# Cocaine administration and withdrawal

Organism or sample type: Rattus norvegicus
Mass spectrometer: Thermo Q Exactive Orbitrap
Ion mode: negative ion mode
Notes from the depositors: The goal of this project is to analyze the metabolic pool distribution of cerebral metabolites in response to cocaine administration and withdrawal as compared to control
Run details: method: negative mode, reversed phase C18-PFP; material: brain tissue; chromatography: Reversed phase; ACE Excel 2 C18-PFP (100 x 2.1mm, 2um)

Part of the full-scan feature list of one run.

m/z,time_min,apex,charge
533.0,5.38,5.9e4,-
662.2,5.38,5.4e4,-
861.3,5.38,4.4e4,-
446.5,5.38,4.3e4,-
279.3,5.39,5.8e7,1
558.8,5.39,4.6e6,1
324.9,5.39,7.2e5,1
582.0,5.39,4.8e5,-
638.4,5.39,2.2e5,1
311.4,5.39,9.6e4,1
581.0,5.39,8.4e4,-
761.5,5.39,4.8e4,-
826.8,5.39,4.8e4,1
927.2,5.39,4.8e4,1
762.6,5.39,4.7e4,-
363.2,5.39,4.4e4,1
291.3,5.40,1.1e5,1
621.4,5.40,1.1e5,1
611.2,5.40,7.2e4,-
377.0,5.40,6.2e4,-
634.2,5.40,5.0e4,-
267.3,5.40,5.6e6,1
546.8,5.40,3.2e5,1
608.8,5.40,2.3e5,1
329.3,5.41,1.3e7,1
658.8,5.41,2.7e5,-
608.4,5.41,1.6e5,-
660.7,5.41,1.0e5,1
313.1,5.41,8.5e4,-
374.7,5.41,8.1e4,-
610.4,5.41,7.7e4,-
598.3,5.41,6.0e4,-
221.2,5.41,1.2e5,-
901.6,5.41,7.6e4,-
413.0,5.41,5.1e4,-
381.2,5.41,3.9e4,-
522.2,5.42,7.3e5,1
351.2,5.42,2.0e5,1
875.2,5.42,1.9e5,-
286.5,5.42,1.0e5,-
